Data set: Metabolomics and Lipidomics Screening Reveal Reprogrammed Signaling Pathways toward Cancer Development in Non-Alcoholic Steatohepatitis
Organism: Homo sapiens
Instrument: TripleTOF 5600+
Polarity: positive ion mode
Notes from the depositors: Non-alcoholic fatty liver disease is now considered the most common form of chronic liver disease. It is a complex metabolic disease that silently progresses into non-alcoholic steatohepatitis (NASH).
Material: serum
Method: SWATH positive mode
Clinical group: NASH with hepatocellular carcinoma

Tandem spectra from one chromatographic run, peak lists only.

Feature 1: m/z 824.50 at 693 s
No.;mz;Int.
1;187.143;131
2;215.137;211
3;328.219;289
4;343.209;999
5;344.209;233
6;427.288;164
7;576.241;188
8;592.208;233
9;802.429;216
10;818.451;246

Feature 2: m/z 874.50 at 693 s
No.;mz;Int.
1;343.210;336
2;554.260;505
3;576.237;345
4;592.215;999
5;593.213;450
6;842.321;404
7;853.422;539
8;853.637;398
9;858.251;474
10;861.422;519

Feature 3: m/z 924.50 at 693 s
No.;mz;Int.
1;343.209;426
2;462.268;424
3;554.255;316
4;576.233;290
5;592.217;999
6;906.528;316
7;911.428;385
8;914.496;289
9;919.341;385
10;920.239;298

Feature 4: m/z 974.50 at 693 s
No.;mz;Int.
1;554.245;432
2;576.237;610
3;592.208;999
4;952.791;363
5;953.436;390
6;958.109;349
7;960.306;377
8;960.940;365
9;961.372;485
10;969.363;380

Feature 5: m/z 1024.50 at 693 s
No.;mz;Int.
1;343.209;999
2;462.266;775
3;463.274;290
4;480.280;694
5;481.277;256
6;498.287;793
7;516.294;493
8;592.212;225
9;1015.603;225
10;1016.591;256

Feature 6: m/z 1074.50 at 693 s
No.;mz;Int.
1;554.247;558
2;1031.579;799
3;1032.583;555
4;1053.563;672
5;1056.275;735
6;1056.523;999
7;1056.780;873
8;1057.037;687
9;1057.282;922
10;1069.540;848

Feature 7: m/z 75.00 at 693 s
No.;mz;Int.
1;52.999;90
2;59.048;999
3;60.044;119
4;60.082;70
5;61.025;41
6;61.037;163
7;65.036;52
8;69.044;119
9;70.063;55
10;72.078;44

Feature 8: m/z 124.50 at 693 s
No.;mz;Int.
1;55.054;201
2;58.066;655
3;59.049;217
4;59.073;187
5;65.038;243
6;70.066;158
7;73.064;149
8;93.061;167
9;118.086;999
10;119.093;155

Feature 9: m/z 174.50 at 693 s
No.;mz;Int.
1;84.960;523
2;93.067;518
3;107.083;523
4;130.074;494
5;133.066;458
6;133.100;515
7;135.045;547
8;149.024;988
9;162.112;999
10;170.092;678

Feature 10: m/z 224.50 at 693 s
No.;mz;Int.
1;121.101;329
2;135.116;287
3;145.101;390
4;149.024;999
5;159.068;307
6;167.071;397
7;205.160;855
8;217.110;252
9;220.183;272
10;222.109;235

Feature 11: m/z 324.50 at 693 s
No.;mz;Int.
1;229.098;555
2;240.091;234
3;255.115;999
4;275.102;538
5;283.107;602
6;295.116;250
7;302.233;386
8;307.126;533
9;313.153;286
10;315.134;906

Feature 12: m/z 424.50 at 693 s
No.;mz;Int.
1;313.156;569
2;315.076;615
3;405.220;999
4;412.177;352
5;412.286;422
6;413.116;353
7;414.298;891
8;415.168;398
9;417.181;532
10;419.212;346

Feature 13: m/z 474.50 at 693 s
No.;mz;Int.
1;126.022;84
2;208.064;60
3;209.132;68
4;227.142;72
5;319.241;135
6;337.253;342
7;338.255;91
8;462.266;999
9;463.270;336
10;464.277;211

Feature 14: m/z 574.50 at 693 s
No.;mz;Int.
1;429.239;114
2;518.232;140
3;536.238;204
4;538.266;102
5;554.252;999
6;555.254;403
7;556.252;246
8;557.256;101
9;560.262;213
10;561.259;104

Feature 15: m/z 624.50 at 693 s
No.;mz;Int.
1;357.182;368
2;358.186;148
3;395.141;47
4;480.253;64
5;481.257;88
6;603.319;234
7;604.323;122
8;605.334;999
9;606.338;558
10;607.343;154

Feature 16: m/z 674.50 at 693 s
No.;mz;Int.
1;464.280;441
2;576.235;502
3;592.212;999
4;593.217;387
5;653.294;365
6;657.228;387
7;663.277;482
8;666.143;337
9;667.333;738
10;671.295;344

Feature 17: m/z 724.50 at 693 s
No.;mz;Int.
1;576.230;316
2;592.207;999
3;703.232;228
4;708.139;210
5;709.250;357
6;711.345;625
7;712.351;285
8;713.367;340
9;719.226;216
10;721.216;479

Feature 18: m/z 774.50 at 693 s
No.;mz;Int.
1;576.234;216
2;592.207;329
3;753.363;170
4;755.377;999
5;756.367;244
6;757.385;257
7;758.404;145
8;759.380;120
9;762.345;124
10;765.219;124

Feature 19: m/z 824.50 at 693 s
No.;mz;Int.
1;187.143;151
2;215.136;201
3;328.225;152
4;343.207;999
5;344.212;187
6;427.292;114
7;576.238;109
8;592.205;301
9;802.450;147
10;818.466;176

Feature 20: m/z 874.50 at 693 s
No.;mz;Int.
1;554.254;296
2;592.211;999
3;853.021;320
4;853.439;545
5;854.005;310
6;857.419;450
7;859.451;416
8;862.478;436
9;863.523;388
10;871.678;303

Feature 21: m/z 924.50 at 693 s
No.;mz;Int.
1;554.260;516
2;592.215;999
3;593.207;383
4;594.211;422
5;904.111;369
6;904.763;492
7;906.495;447
8;910.399;496
9;913.412;475
10;913.965;520

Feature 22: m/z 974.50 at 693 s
No.;mz;Int.
1;554.249;399
2;592.205;999
3;958.518;397
4;959.763;414
5;963.469;574
6;964.914;681
7;966.398;411
8;966.708;444
9;967.702;508
10;969.584;478

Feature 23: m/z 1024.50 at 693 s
No.;mz;Int.
1;328.223;242
2;343.207;999
3;462.266;571
4;463.268;254
5;480.271;702
6;498.284;805
7;516.295;601
8;576.232;243
9;1014.575;315
10;1015.580;330

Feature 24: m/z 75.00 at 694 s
No.;mz;Int.
1;53.001;202
2;53.035;85
3;58.067;65
4;59.048;999
5;60.050;75
6;60.078;75
7;61.038;119
8;69.043;235
9;70.064;75
10;72.042;117

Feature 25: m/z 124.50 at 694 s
No.;mz;Int.
1;58.063;565
2;59.049;406
3;59.072;158
4;65.037;251
5;70.065;172
6;72.081;387
7;73.065;149
8;118.086;999
9;121.029;141
10;122.092;125

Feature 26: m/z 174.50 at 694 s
No.;mz;Int.
1;84.959;558
2;105.068;360
3;117.063;426
4;120.081;384
5;133.065;379
6;135.043;640
7;149.023;999
8;156.082;478
9;162.112;771
10;163.040;421

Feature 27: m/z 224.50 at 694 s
No.;mz;Int.
1;69.070;290
2;135.119;314
3;149.023;940
4;159.066;322
5;165.058;278
6;167.071;470
7;203.144;293
8;205.159;999
9;209.115;256
10;220.181;539

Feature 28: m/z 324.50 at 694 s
No.;mz;Int.
1;229.097;339
2;255.113;999
3;256.116;236
4;275.102;332
5;283.108;712
6;284.112;214
7;307.128;274
8;313.153;209
9;315.134;978
10;316.136;298

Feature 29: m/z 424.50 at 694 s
No.;mz;Int.
1;185.116;300
2;295.103;347
3;313.155;558
4;315.080;351
5;405.223;474
6;409.177;418
7;414.296;999
8;415.170;346
9;417.189;347
10;419.205;451

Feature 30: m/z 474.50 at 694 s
No.;mz;Int.
1;126.022;92
2;208.062;63
3;227.141;69
4;319.243;126
5;337.253;344
6;338.254;100
7;341.015;68
8;462.267;999
9;463.271;344
10;464.274;178

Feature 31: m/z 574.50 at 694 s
No.;mz;Int.
1;429.237;122
2;518.232;144
3;536.242;207
4;537.247;87
5;554.251;999
6;555.257;471
7;556.250;299
8;557.248;112
9;560.260;234
10;561.263;124

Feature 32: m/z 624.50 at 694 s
No.;mz;Int.
1;357.181;421
2;358.185;163
3;480.248;55
4;481.257;84
5;603.318;241
6;604.323;116
7;605.333;999
8;606.337;591
9;607.337;161
10;609.327;53

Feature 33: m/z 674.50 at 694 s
No.;mz;Int.
1;429.086;223
2;464.283;323
3;592.208;999
4;593.214;276
5;652.168;262
6;653.291;255
7;657.329;230
8;663.295;554
9;666.154;236
10;667.317;420

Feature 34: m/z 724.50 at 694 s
No.;mz;Int.
1;369.141;469
2;385.112;999
3;576.237;450
4;592.199;772
5;699.420;313
6;701.241;353
7;709.253;466
8;711.364;439
9;721.201;545
10;722.222;369

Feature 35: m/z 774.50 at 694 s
No.;mz;Int.
1;576.236;125
2;592.206;237
3;755.376;999
4;756.371;613
5;757.387;302
6;758.209;292
7;758.359;144
8;764.114;113
9;768.487;107
10;771.387;128

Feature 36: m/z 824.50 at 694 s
No.;mz;Int.
1;187.145;193
2;215.142;224
3;328.222;179
4;343.211;999
5;344.215;246
6;427.295;230
7;576.235;143
8;592.211;282
9;594.212;132
10;818.446;127

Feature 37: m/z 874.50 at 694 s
No.;mz;Int.
1;343.203;396
2;592.206;999
3;593.210;348
4;852.822;458
5;853.032;437
6;853.424;824
7;853.625;385
8;853.834;457
9;860.428;458
10;862.501;869

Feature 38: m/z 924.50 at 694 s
No.;mz;Int.
1;554.255;377
2;560.244;284
3;576.245;441
4;592.206;999
5;593.216;286
6;906.432;340
7;907.473;290
8;913.465;340
9;914.447;380
10;922.476;304

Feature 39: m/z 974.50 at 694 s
No.;mz;Int.
1;576.241;647
2;592.203;999
3;955.493;436
4;961.495;438
5;963.404;437
6;963.632;412
7;964.228;490
8;968.258;410
9;970.406;480
10;971.601;438

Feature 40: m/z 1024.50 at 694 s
No.;mz;Int.
1;328.223;227
2;343.208;999
3;462.267;778
4;463.268;322
5;480.273;686
6;498.285;792
7;499.291;232
8;516.298;520
9;1013.574;320
10;1015.591;222

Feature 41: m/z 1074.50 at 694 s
No.;mz;Int.
1;554.252;692
2;1031.596;790
3;1053.568;753
4;1056.536;999
5;1056.787;592
6;1057.043;844
7;1057.289;719
8;1057.544;587
9;1057.788;641
10;1069.547;922

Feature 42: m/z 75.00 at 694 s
No.;mz;Int.
1;53.002;93
2;58.065;67
3;59.050;999
4;60.050;101
5;60.081;33
6;61.036;122
7;65.040;46
8;69.045;94
9;70.065;36
10;72.084;72

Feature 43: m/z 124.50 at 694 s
No.;mz;Int.
1;58.065;457
2;59.049;381
3;67.053;126
4;70.065;154
5;72.082;149
6;73.065;227
7;93.056;136
8;118.088;999
9;119.085;124
10;121.032;138

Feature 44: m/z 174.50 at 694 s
No.;mz;Int.
1;77.037;472
2;81.068;603
3;91.052;839
4;93.068;784
5;105.071;535
6;135.043;608
7;149.023;977
8;159.074;530
9;162.108;999
10;165.066;540

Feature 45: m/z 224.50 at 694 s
No.;mz;Int.
1;107.086;247
2;145.101;236
3;149.023;815
4;155.092;242
5;159.062;356
6;167.070;641
7;203.141;340
8;205.161;999
9;209.106;364
10;220.185;374

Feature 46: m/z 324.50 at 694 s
No.;mz;Int.
1;227.119;203
2;229.100;213
3;240.091;260
4;255.115;999
5;256.116;282
6;275.105;210
7;283.110;651
8;307.133;176
9;315.136;796
10;316.138;230

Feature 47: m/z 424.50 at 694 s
No.;mz;Int.
1;313.153;691
2;315.083;355
3;395.257;281
4;405.231;412
5;408.290;248
6;410.200;306
7;413.101;328
8;414.299;999
9;415.284;552
10;417.163;340

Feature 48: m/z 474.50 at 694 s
No.;mz;Int.
1;126.021;66
2;227.143;70
3;319.243;115
4;337.254;285
5;338.258;81
6;341.015;82
7;445.121;69
8;462.268;999
9;463.272;341
10;464.283;214

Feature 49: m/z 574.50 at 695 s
No.;mz;Int.
1;429.241;100
2;518.232;159
3;536.244;194
4;538.263;78
5;554.253;999
6;555.257;414
7;556.252;236
8;557.258;61
9;560.260;161
10;561.267;59

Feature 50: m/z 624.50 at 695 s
No.;mz;Int.
1;357.180;426
2;358.184;148
3;480.248;64
4;481.256;77
5;603.316;220
6;604.321;101
7;605.331;999
8;606.336;557
9;607.334;137
10;609.326;63

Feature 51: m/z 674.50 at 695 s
No.;mz;Int.
1;461.157;285
2;464.284;319
3;592.202;876
4;653.274;353
5;657.229;396
6;663.286;999
7;664.296;478
8;666.146;349
9;667.330;412
10;671.287;458

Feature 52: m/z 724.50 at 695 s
No.;mz;Int.
1;369.147;630
2;385.117;685
3;386.127;290
4;592.214;915
5;593.217;337
6;701.243;375
7;703.239;337
8;709.254;325
9;711.344;999
10;721.215;825

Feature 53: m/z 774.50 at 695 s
No.;mz;Int.
1;576.245;212
2;592.211;193
3;755.385;999
4;756.395;338
5;757.383;185
6;758.219;234
7;759.222;148
8;763.396;120
9;764.121;117
10;766.102;127

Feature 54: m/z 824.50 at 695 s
No.;mz;Int.
1;187.146;131
2;215.140;226
3;328.226;179
4;343.210;999
5;576.241;157
6;592.213;263
7;703.420;135
8;808.342;169
9;818.484;190
10;819.460;120

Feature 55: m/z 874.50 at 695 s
No.;mz;Int.
1;343.211;373
2;592.206;999
3;593.209;380
4;853.010;373
5;853.218;391
6;855.984;410
7;857.413;392
8;862.473;516
9;863.514;573
10;871.407;515

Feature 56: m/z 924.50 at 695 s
No.;mz;Int.
1;462.265;719
2;576.223;743
3;592.208;999
4;899.333;563
5;900.401;587
6;904.383;778
7;905.466;702
8;913.348;665
9;916.210;606
10;922.412;631

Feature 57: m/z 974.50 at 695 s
No.;mz;Int.
1;592.205;999
2;594.213;614
3;953.330;654
4;957.406;595
5;958.504;596
6;959.378;593
7;961.703;612
8;967.213;783
9;969.510;740
10;969.971;759

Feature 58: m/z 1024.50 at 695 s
No.;mz;Int.
1;328.225;227
2;343.210;999
3;462.268;809
4;463.269;209
5;480.277;754
6;481.276;202
7;498.288;720
8;516.301;345
9;1013.600;211
10;1015.586;321

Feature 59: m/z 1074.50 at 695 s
No.;mz;Int.
1;1031.597;712
2;1048.595;753
3;1053.569;628
4;1056.287;654
5;1056.531;690
6;1056.792;760
7;1057.043;999
8;1057.297;849
9;1057.551;744
10;1069.539;987

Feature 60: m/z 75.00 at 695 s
No.;mz;Int.
1;51.021;40
2;53.002;154
3;53.038;53
4;56.046;32
5;59.049;999
6;60.080;72
7;61.028;99
8;61.039;66
9;69.043;230
10;72.081;36

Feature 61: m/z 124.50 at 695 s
No.;mz;Int.
1;55.054;195
2;58.064;910
3;59.048;591
4;65.037;336
5;70.065;152
6;72.082;218
7;73.066;242
8;91.056;191
9;118.086;999
10;122.097;145

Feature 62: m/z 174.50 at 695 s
No.;mz;Int.
1;84.958;519
2;121.081;501
3;128.065;424
4;130.074;413
5;135.042;477
6;149.022;999
7;161.106;414
8;162.111;910
9;163.039;479
10;165.076;567

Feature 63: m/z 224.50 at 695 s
No.;mz;Int.
1;91.053;294
2;93.069;305
3;119.086;339
4;149.022;999
5;159.064;316
6;167.071;517
7;205.159;913
8;217.109;420
9;219.178;344
10;220.181;274

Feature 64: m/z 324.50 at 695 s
No.;mz;Int.
1;227.118;219
2;229.099;225
3;240.091;240
4;255.114;999
5;256.117;349
6;268.086;158
7;275.103;174
8;283.108;702
9;315.134;739
10;316.137;240

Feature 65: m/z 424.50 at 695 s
No.;mz;Int.
1;185.116;475
2;313.147;293
3;400.270;179
4;405.219;280
5;409.178;208
6;414.297;999
7;415.180;274
8;415.306;210
9;421.172;197
10;422.165;184

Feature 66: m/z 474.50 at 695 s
No.;mz;Int.
1;126.022;83
2;227.144;61
3;319.243;116
4;337.254;346
5;338.258;109
6;445.117;60
7;462.268;999
8;463.274;375
9;464.278;200
10;465.279;63

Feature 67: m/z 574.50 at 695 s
No.;mz;Int.
1;429.237;139
2;518.236;156
3;536.245;213
4;538.261;99
5;554.257;999
6;555.261;433
7;556.257;248
8;557.258;82
9;560.262;231
10;561.261;121

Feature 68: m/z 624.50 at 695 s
No.;mz;Int.
1;357.180;391
2;358.184;161
3;395.137;59
4;481.255;86
5;603.317;215
6;604.323;95
7;605.331;999
8;606.336;549
9;607.338;125
10;609.328;73

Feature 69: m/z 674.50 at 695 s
No.;mz;Int.
1;464.279;647
2;576.246;682
3;592.215;999
4;647.241;428
5;657.251;415
6;663.287;974
7;665.255;635
8;666.156;410
9;667.330;952
10;671.286;511

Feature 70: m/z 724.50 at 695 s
No.;mz;Int.
1;369.141;579
2;385.115;999
3;386.117;202
4;592.210;507
5;705.227;188
6;711.355;553
7;715.294;253
8;720.400;241
9;721.208;492
10;722.222;293

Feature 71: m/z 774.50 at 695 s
No.;mz;Int.
1;592.210;274
2;754.351;176
3;755.385;999
4;756.211;169
5;756.392;402
6;757.386;185
7;758.216;218
8;759.214;222
9;761.346;205
10;767.326;185

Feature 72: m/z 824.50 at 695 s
No.;mz;Int.
1;215.137;205
2;328.220;222
3;343.208;999
4;427.288;184
5;576.239;181
6;592.205;427
7;801.413;243
8;803.444;165
9;817.383;175
10;818.459;285

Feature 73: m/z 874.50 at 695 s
No.;mz;Int.
1;592.216;999
2;850.786;420
3;853.237;393
4;854.424;424
5;856.309;577
6;856.507;394
7;857.382;425
8;859.966;511
9;860.352;611
10;862.515;639

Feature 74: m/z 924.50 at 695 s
No.;mz;Int.
1;462.266;412
2;576.242;418
3;592.212;999
4;901.425;533
5;903.445;442
6;906.328;389
7;908.368;524
8;913.428;404
9;915.221;402
10;918.206;402

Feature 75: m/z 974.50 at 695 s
No.;mz;Int.
1;592.209;999
2;593.210;708
3;951.486;642
4;953.419;596
5;955.355;795
6;955.964;641
7;957.379;601
8;966.597;670
9;967.427;644
10;968.439;729

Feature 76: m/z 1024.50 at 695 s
No.;mz;Int.
1;343.212;999
2;462.268;772
3;463.270;198
4;480.280;426
5;481.284;194
6;498.292;602
7;499.299;198
8;516.299;411
9;592.214;241
10;1005.451;195

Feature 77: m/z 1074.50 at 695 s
No.;mz;Int.
1;554.252;636
2;1053.569;910
3;1056.286;589
4;1056.530;817
5;1056.791;960
6;1057.041;879
7;1057.303;930
8;1057.546;699
9;1069.540;999
10;1070.539;537

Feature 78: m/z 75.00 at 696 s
No.;mz;Int.
1;51.023;199
2;53.001;305
3;59.049;999
4;60.052;119
5;60.084;72
6;61.027;84
7;61.045;120
8;62.038;97
9;69.044;103
10;70.065;39

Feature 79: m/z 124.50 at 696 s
No.;mz;Int.
1;58.064;285
2;59.047;244
3;59.071;112
4;65.037;152
5;70.063;150
6;73.063;136
7;118.085;999
8;119.087;109
9;121.029;143
10;122.092;118

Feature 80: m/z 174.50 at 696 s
No.;mz;Int.
1;84.958;345
2;91.054;302
3;107.049;312
4;117.064;310
5;130.065;302
6;133.062;365
7;135.044;385
8;149.023;999
9;150.026;274
10;162.112;422

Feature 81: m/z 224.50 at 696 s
No.;mz;Int.
1;93.070;241
2;121.065;233
3;145.102;310
4;149.025;758
5;159.066;326
6;165.057;250
7;167.072;859
8;203.143;320
9;205.160;999
10;220.183;377

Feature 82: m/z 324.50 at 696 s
No.;mz;Int.
1;227.117;178
2;229.098;198
3;241.097;290
4;255.113;999
5;256.116;246
6;275.104;177
7;283.107;803
8;284.110;178
9;315.133;914
10;316.135;245

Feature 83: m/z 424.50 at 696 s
No.;mz;Int.
1;313.157;192
2;405.226;274
3;409.179;279
4;412.285;216
5;413.110;206
6;414.298;999
7;415.170;217
8;415.306;318
9;417.184;454
10;421.156;193

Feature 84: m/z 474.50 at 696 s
No.;mz;Int.
1;227.142;63
2;319.242;114
3;337.252;306
4;338.254;84
5;341.014;82
6;429.084;61
7;445.121;62
8;462.265;999
9;463.269;364
10;464.279;188

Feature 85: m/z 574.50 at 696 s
No.;mz;Int.
1;411.228;78
2;429.242;98
3;518.229;171
4;536.241;163
5;554.254;999
6;555.256;433
7;556.254;260
8;557.261;87
9;560.257;228
10;561.269;87

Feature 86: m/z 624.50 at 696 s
No.;mz;Int.
1;303.169;77
2;357.179;405
3;358.184;161
4;481.254;78
5;603.316;210
6;604.323;95
7;605.329;999
8;606.334;510
9;607.334;146
10;609.324;111

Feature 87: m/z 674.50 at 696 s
No.;mz;Int.
1;315.130;330
2;464.277;443
3;576.228;372
4;592.206;841
5;593.224;407
6;651.317;389
7;663.294;999
8;665.257;431
9;667.338;558
10;668.318;380

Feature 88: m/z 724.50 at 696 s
No.;mz;Int.
1;369.142;676
2;385.115;999
3;386.120;213
4;592.210;315
5;701.237;202
6;709.240;254
7;711.353;417
8;715.283;209
9;721.208;739
10;722.218;351

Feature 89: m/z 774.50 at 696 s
No.;mz;Int.
1;576.228;373
2;751.368;237
3;755.381;999
4;756.380;477
5;758.224;368
6;759.209;208
7;761.206;214
8;762.256;196
9;764.380;183
10;767.367;240

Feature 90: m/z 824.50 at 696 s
No.;mz;Int.
1;187.144;165
2;215.142;228
3;328.227;195
4;343.210;999
5;344.212;371
6;427.292;149
7;576.233;207
8;592.213;407
9;804.417;159
10;807.278;184

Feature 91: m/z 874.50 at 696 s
No.;mz;Int.
1;576.226;293
2;592.213;999
3;594.210;267
4;853.221;301
5;853.423;283
6;856.411;282
7;860.417;302
8;861.446;531
9;862.494;689
10;863.482;358

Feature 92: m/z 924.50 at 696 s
No.;mz;Int.
1;576.229;590
2;592.207;999
3;593.215;432
4;906.528;604
5;910.347;399
6;911.319;410
7;912.403;371
8;912.937;411
9;915.501;383
10;920.083;440

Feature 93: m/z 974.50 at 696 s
No.;mz;Int.
1;274.089;462
2;554.255;536
3;592.202;999
4;953.374;579
5;962.171;600
6;964.478;690
7;965.478;496
8;968.785;493
9;971.801;622
10;972.248;762

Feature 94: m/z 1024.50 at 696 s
No.;mz;Int.
1;328.223;294
2;343.212;999
3;344.222;247
4;462.269;750
5;480.278;576
6;498.288;808
7;516.306;467
8;592.209;365
9;704.401;256
10;802.470;259

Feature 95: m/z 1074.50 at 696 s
No.;mz;Int.
1;554.256;662
2;1053.566;775
3;1056.284;607
4;1056.533;948
5;1056.785;714
6;1057.048;876
7;1057.548;599
8;1057.783;643
9;1066.267;587
10;1069.551;999

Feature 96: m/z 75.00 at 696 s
No.;mz;Int.
1;53.002;118
2;53.040;41
3;57.054;71
4;59.049;999
5;60.053;105
6;60.078;60
7;61.038;97
8;69.044;171
9;70.063;73
10;72.077;95

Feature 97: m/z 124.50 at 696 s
No.;mz;Int.
1;58.065;281
2;59.047;255
3;59.072;148
4;72.081;108
5;73.065;258
6;84.042;142
7;91.055;107
8;109.079;153
9;118.085;999
10;121.029;179

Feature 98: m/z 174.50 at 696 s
No.;mz;Int.
1;91.054;317
2;120.081;364
3;133.062;291
4;135.044;569
5;135.108;285
6;149.023;999
7;152.146;273
8;156.077;563
9;162.111;836
10;163.039;394

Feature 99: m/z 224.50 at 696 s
No.;mz;Int.
1;91.052;313
2;93.070;283
3;119.084;258
4;149.024;887
5;159.068;481
6;167.071;654
7;193.090;289
8;205.158;999
9;217.106;405
10;220.184;280

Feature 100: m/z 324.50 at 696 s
No.;mz;Int.
1;227.116;215
2;229.097;206
3;240.088;189
4;241.095;494
5;255.111;908
6;256.114;225
7;283.106;999
8;284.109;307
9;315.131;917
10;316.136;270
